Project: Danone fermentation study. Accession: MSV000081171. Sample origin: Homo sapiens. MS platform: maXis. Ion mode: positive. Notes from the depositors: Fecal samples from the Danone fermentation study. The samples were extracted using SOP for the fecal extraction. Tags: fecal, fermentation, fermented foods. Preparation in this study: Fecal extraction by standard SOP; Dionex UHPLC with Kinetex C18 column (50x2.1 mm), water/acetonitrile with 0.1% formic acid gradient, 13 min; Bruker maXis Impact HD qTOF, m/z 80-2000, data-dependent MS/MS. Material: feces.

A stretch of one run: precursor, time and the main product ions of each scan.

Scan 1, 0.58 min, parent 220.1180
86.094 1
90.054 34
98.020 3
103.048 2
103.075 3
105.029 3
111.048 2
112.078 1
116.032 4
122.059 8
124.074 11
130.074 1
132.089 2
132.103 3
133.016 2
140.037 1
146.096 1
159.127 2
160.096 3
166.088 3
172.959 1
173.043 2
174.060 2
184.095 9
191.063 2
202.071 2
202.107 24
202.139 2
203.108 1
205.127 2
209.064 2
210.053 1
214.046 2
215.027 1
218.067 2
220.116 100

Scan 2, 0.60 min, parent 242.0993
81.071 8
84.079 7
85.069 8
86.099 9
111.042 6
112.075 8
114.088 5
123.046 7
125.096 6
128.108 8
130.090 6
133.015 7
136.045 8
137.070 7
138.056 6
138.102 7
139.128 7
156.031 5
158.013 6
171.001 7
172.041 6
178.994 8
184.098 7
193.025 7
195.077 10
197.096 10
199.055 6
199.999 5
204.070 11
206.048 6
206.075 10
221.008 6
224.805 5
226.013 6
226.143 5
242.098 100

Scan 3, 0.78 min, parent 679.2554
138.056 2
156.971 3
164.083 2
177.109 2
204.003 2
210.071 3
214.000 2
234.753 3
261.977 3
289.137 2
312.060 2
319.840 3
321.998 2
337.105 69
338.106 14
355.115 3
364.876 2
365.061 5
365.092 4
365.139 100
366.141 24
367.140 3
369.116 3
372.113 3
380.099 3
400.091 2
410.151 2
421.052 2
454.546 2
464.136 2
465.045 2
469.032 2
538.143 3
588.167 2

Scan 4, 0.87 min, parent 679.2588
247.100 2
301.039 3
302.674 2
337.105 45
338.104 11
339.120 2
365.136 100
366.095 3
366.144 27
433.900 2
453.058 2

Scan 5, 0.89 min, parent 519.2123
118.066 8
130.066 8
135.007 9
144.075 10
146.057 21
149.061 7
158.060 7
165.083 8
170.061 7
183.066 10
188.072 100
189.083 7
196.060 7
205.098 97
206.084 7
206.097 9
215.007 8
228.018 7
233.073 9
234.083 7
265.038 9
265.098 8
318.080 9
337.084 16
338.107 7
357.225 7
364.964 7
365.126 17
375.361 8
378.956 9
419.051 7
428.021 8
436.117 9
437.487 11
454.490 11
517.173 8

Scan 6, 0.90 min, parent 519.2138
118.064 10
127.863 8
140.025 6
144.085 6
146.062 39
155.067 7
158.036 7
160.099 8
176.032 6
180.112 7
188.071 100
202.107 7
205.099 85
206.099 18
211.034 7
222.079 6
230.076 6
233.079 7
238.967 6
254.060 6
263.072 6
263.122 9
281.067 6
282.056 7
286.079 6
329.053 5
333.070 6
337.104 11
338.107 12
346.386 6
383.052 9
408.160 9
425.658 5
471.079 6
510.675 6
516.271 6

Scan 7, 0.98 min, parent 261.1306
100.078 5
107.085 4
109.018 6
122.061 5
126.100 6
132.100 15
133.019 5
136.067 5
143.109 16
155.036 4
158.965 4
162.082 5
162.998 4
165.132 5
170.089 5
171.087 33
173.073 5
175.097 6
177.019 5
180.091 100
181.102 4
199.082 6
203.077 4
212.056 5
214.087 4
217.072 10
219.058 12
219.990 4
226.074 5
227.084 4
242.097 23
243.031 12
243.099 4

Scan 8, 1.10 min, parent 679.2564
150.067 5
296.077 2
337.103 57
338.108 19
365.135 100
366.136 14
367.141 3
473.086 2
488.681 3
522.149 4

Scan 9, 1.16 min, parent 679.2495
241.888 2
295.054 3
337.105 47
338.109 16
355.957 2
365.045 3
365.089 5
365.135 100
366.138 26
367.156 2
599.549 2

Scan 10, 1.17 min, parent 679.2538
337.051 2
337.105 41
338.104 8
365.135 100
366.138 15
460.067 2

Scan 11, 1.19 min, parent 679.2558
337.105 45
338.113 8
365.135 100
366.141 23
367.143 2

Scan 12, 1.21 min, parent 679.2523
142.057 2
233.080 2
337.043 2
337.107 52
338.103 14
364.849 2
365.135 100
366.141 25
367.140 3
492.927 2

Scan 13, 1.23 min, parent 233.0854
101.092 18
105.033 100
120.079 16
139.118 15
148.074 14
155.071 19
159.082 27
165.006 26
179.070 21
181.104 36
186.070 25
197.022 26
198.994 22
200.051 13
204.108 20
206.934 19
209.043 24
209.076 35
214.099 13
215.016 24
217.105 21
218.059 23

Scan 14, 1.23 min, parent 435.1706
113.059 23
124.090 28
130.064 25
131.037 22
149.062 35
151.038 25
159.082 25
173.130 23
197.079 24
203.139 24
219.000 28
220.067 22
221.017 43
224.035 21
225.044 24
225.187 26
233.079 100
234.082 30
241.094 27
257.034 41
257.105 21
261.017 24
275.048 34
277.037 27
282.111 33
283.147 30
333.171 32
336.659 33
337.102 53
353.194 22
361.139 27
393.164 24
425.090 26
432.667 28
433.033 22
433.160 33

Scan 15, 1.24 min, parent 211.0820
77.039 3
89.060 3
105.033 28
106.042 5
110.059 3
124.076 3
136.059 3
137.060 3
149.061 100
150.063 13
165.058 4
173.020 4
173.070 2
179.069 5
181.041 3
186.940 2
187.109 4
194.079 4
208.027 4
209.074 4
211.083 11

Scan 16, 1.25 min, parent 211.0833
85.042 2
98.057 2
105.033 27
106.038 9
107.083 5
126.058 3
132.052 4
134.058 3
135.116 2
141.103 3
149.059 100
150.063 8
168.013 3
179.054 2
205.981 2
211.087 10

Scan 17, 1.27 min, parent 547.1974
233.082 20
233.144 3
234.063 2
261.028 2
278.031 2
335.947 2
337.105 100
337.200 2
338.109 17
339.112 4
366.139 4
495.107 2

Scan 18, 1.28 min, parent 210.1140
89.058 3
95.049 4
95.085 2
97.067 3
105.034 21
113.034 5
123.050 4
126.069 3
126.976 4
132.954 3
135.115 3
139.009 3
139.033 3
140.069 5
143.067 5
144.043 4
149.060 100
149.097 3
150.065 12
151.013 3
151.108 3
165.204 4
171.031 3
172.039 4
172.057 4
177.033 5
180.069 3
184.105 5
191.108 8
196.057 4
205.044 3
210.114 14

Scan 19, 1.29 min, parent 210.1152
80.050 3
85.029 2
95.089 4
96.044 2
105.033 31
122.070 2
136.074 5
141.055 3
149.026 4
149.059 100
149.093 2
150.066 4
150.990 3
151.006 3
168.924 3
180.067 3

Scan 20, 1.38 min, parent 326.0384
111.044 6
116.073 6
130.061 5
135.079 6
148.071 7
148.113 5
152.953 7
153.058 5
160.040 6
170.013 5
193.093 5
207.144 6
212.086 6
219.021 7
231.992 5
233.039 10
235.036 7
252.002 5
260.020 10
261.033 17
262.037 9
264.034 5
267.064 6
268.010 6
275.994 5
278.989 9
280.999 5
285.143 5
290.086 5
293.867 5
296.027 5
296.207 5
308.021 18
309.013 7
312.995 7
326.036 100

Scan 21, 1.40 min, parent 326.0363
136.067 10
147.097 8
150.062 7
155.989 8
163.073 7
185.055 7
188.016 12
194.062 9
197.018 8
206.986 9
208.018 11
209.030 7
214.966 8
215.136 8
217.066 10
222.121 7
225.111 10
226.107 8
229.016 8
231.032 12
233.037 22
246.048 12
251.997 15
260.023 8
261.029 19
262.026 7
263.996 7
265.113 9
276.008 8
277.903 11
279.993 25
281.006 13
284.022 10
287.107 8
295.019 23
326.038 100

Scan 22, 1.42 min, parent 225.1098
86.097 10
93.071 6
97.063 7
97.964 11
105.033 14
126.968 5
141.958 11
147.114 7
151.126 5
159.115 6
159.961 16
164.045 10
169.014 7
177.061 8
178.975 8
180.158 5
181.996 6
182.979 6
186.993 9
200.967 8
204.014 9
209.158 10
217.066 12
221.027 11
225.109 100

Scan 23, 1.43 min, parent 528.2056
107.967 10
149.011 6
149.061 8
150.089 15
151.092 8
166.081 8
214.086 100
215.021 6
216.086 14
229.036 7
232.913 8
240.013 6
257.042 7
258.081 9
275.099 11
314.843 10
326.043 12
330.923 6
337.103 57
338.105 10
354.052 8
354.176 7
365.072 14
389.088 6
390.145 7
401.070 8
424.065 8
431.083 7
441.462 8
458.220 12
459.981 9
466.770 7
467.189 8
472.271 8
477.465 11
495.221 7

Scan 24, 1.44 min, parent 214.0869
81.069 6
95.090 6
105.037 9
108.033 7
122.058 6
125.985 6
129.979 6
130.975 7
144.044 8
149.940 5
150.063 6
150.088 32
151.065 13
151.108 7
152.071 6
155.113 7
167.119 8
168.020 8
168.076 8
168.101 9
180.055 7
183.020 8
184.109 7
185.013 5
190.981 6
191.057 5
195.090 6
198.158 6
205.074 6
207.054 6
214.089 100

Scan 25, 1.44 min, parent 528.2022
122.054 9
123.042 8
126.068 12
132.061 15
150.091 31
152.081 8
172.078 11
179.072 7
194.821 9
214.055 11
214.089 100
214.990 9
215.091 16
216.082 9
232.074 8
246.988 7
273.064 8
317.204 7
319.106 9
326.092 10
333.056 7
337.103 61
341.207 7
359.015 7
365.133 12
371.134 12
401.948 9
406.864 11
407.132 7
411.129 8
439.266 7
450.477 9
497.178 9
508.211 9
525.070 7
525.126 9

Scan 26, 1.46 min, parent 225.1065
105.034 71
116.969 44
121.101 49
126.052 100
135.040 56
141.956 58
150.974 53
163.030 36
163.103 53
165.088 33
168.943 36
179.066 47
185.094 35
195.006 44
199.042 47
207.098 84
215.020 82
216.121 31

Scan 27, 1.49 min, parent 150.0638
77.035 13
84.962 5
95.050 6
99.005 4
105.032 100
106.036 6
121.040 5
122.020 5
123.988 7
130.029 7
132.006 13
138.045 7
143.036 6
150.064 56

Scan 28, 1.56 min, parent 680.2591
149.061 2
337.103 79
338.103 10
365.065 3
365.136 100
366.141 19
367.152 4
416.068 2

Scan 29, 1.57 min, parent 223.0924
85.064 7
95.976 4
105.033 13
105.048 6
106.034 6
141.961 5
160.965 5
179.072 4
182.057 5
183.113 8
189.039 4
197.010 5
198.961 7
205.205 10
207.054 4
215.021 9
223.096 100

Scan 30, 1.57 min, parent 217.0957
99.043 4
105.034 26
106.063 6
123.115 3
126.970 4
134.026 6
139.032 4
141.985 4
143.073 7
144.080 100
145.068 3
145.086 9
145.103 5
156.062 4
160.993 5
165.081 5
168.995 5
171.090 4
173.012 3
177.051 4
179.002 6
181.046 4
181.086 4
183.100 18
188.074 5
190.960 4
197.013 9
198.111 8
199.096 3
201.115 4
203.019 4
205.053 4
209.034 4
215.027 14
217.099 62

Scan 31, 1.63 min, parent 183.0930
80.056 24
93.069 28
96.092 21
97.063 46
113.967 20
119.048 25
119.094 28
123.082 43
125.022 22
125.042 22
125.058 43
127.057 24
136.931 16
137.060 24
141.957 50
147.077 23
155.108 77
156.087 18
159.970 95
160.074 18
161.975 20
165.053 20
165.092 100
166.052 21
177.983 15
181.024 28

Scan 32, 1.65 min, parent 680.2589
337.061 2
337.105 50
338.108 13
339.115 3
365.136 100
366.143 20
367.140 3

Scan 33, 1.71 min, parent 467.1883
86.999 13
105.030 12
123.044 9
131.003 10
131.085 8
131.112 12
166.964 10
177.002 8
177.050 9
180.072 13
185.093 8
197.017 14
197.082 9
223.109 9
242.045 10
243.061 9
247.122 10
251.110 10
256.122 10
261.115 15
267.114 10
268.980 9
270.024 8
285.122 8
291.083 15
302.158 9
337.098 13
365.138 14
366.003 8
390.000 13
397.021 8
410.197 9
449.183 10
464.210 13
465.211 9
467.195 100

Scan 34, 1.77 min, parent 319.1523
118.069 5
119.066 6
123.044 6
132.069 10
140.072 7
143.010 6
149.064 11
150.063 34
151.063 7
155.032 8
160.093 6
180.009 7
182.009 6
184.010 7
195.057 5
203.078 12
204.041 6
211.085 8
231.073 15
247.095 6
252.104 6
258.112 7
259.121 20
260.093 6
277.062 5
277.131 54
278.134 8
284.122 9
291.074 6
295.015 5
296.110 6
301.135 6
302.124 29
303.152 9
317.094 6
319.152 100

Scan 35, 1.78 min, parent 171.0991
105.031 5
109.067 5
119.002 5
120.863 4
127.037 4
127.077 5
130.007 6
139.036 4
143.060 3
147.063 4
148.015 6
149.943 4
168.050 4
171.101 100

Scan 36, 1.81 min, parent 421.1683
105.035 6
136.038 6
139.038 6
140.037 6
152.047 7
152.999 6
160.964 6
167.107 6
174.055 6
177.918 7
179.075 8
201.073 7
209.080 8
210.057 7
212.058 6
217.125 7
219.070 7
230.140 6
232.083 8
233.078 18
233.160 6
244.088 6
245.029 6
248.056 7
257.066 7
263.095 6
268.916 6
286.086 7
287.124 7
300.090 8
320.181 6
324.065 7
341.085 8
348.158 8
419.167 10
421.164 100

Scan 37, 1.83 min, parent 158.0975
87.103 5
106.994 5
107.994 5
109.024 8
110.931 5
116.096 5
116.973 5
117.020 8
123.024 8
125.002 11
135.032 7
135.929 4
135.945 5
139.077 5
142.068 4
143.074 22
144.074 4
147.014 7
155.042 7
158.097 100

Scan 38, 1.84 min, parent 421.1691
86.095 4
95.082 4
118.079 4
123.045 6
128.106 4
150.094 4
180.990 12
188.067 4
194.092 4
195.055 4
201.048 4
205.172 5
230.053 5
234.083 4
253.065 4
261.106 4
277.010 5
277.915 4
279.093 4
282.959 4
291.112 6
303.082 16
303.112 4
313.810 4
331.116 4
333.062 4
344.955 4
348.904 4
349.183 4
403.152 5
404.234 5
418.869 4
419.097 4
419.154 4
419.193 5
421.168 100

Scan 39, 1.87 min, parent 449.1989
105.025 6
139.032 8
139.048 9
139.076 9
144.078 6
180.044 6
185.076 8
189.098 6
203.053 6
210.121 6
228.075 6
230.102 6
233.077 7
233.985 7
238.101 6
246.031 6
246.099 6
249.027 6
251.143 7
265.105 7
266.109 11
268.100 8
272.154 6
293.090 10
316.018 7
326.098 7
330.072 8
342.088 8
346.989 6
361.149 8
363.668 10
389.154 9
403.922 6
431.193 6
433.173 7
449.198 100

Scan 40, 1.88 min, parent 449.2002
111.067 5
131.083 5
133.069 5
137.062 8
163.051 5
167.151 6
182.080 5
186.928 5
195.066 4
205.037 5
209.081 4
213.054 5
213.075 5
216.125 5
221.127 6
245.092 7
252.089 6
252.919 4
261.898 5
266.143 5
283.149 5
299.673 9
306.126 5
327.059 7
334.095 5
344.224 5
386.113 5
386.240 5
393.208 5
404.104 6
432.188 5
433.102 5
444.777 5
447.186 10
447.278 5
449.203 100
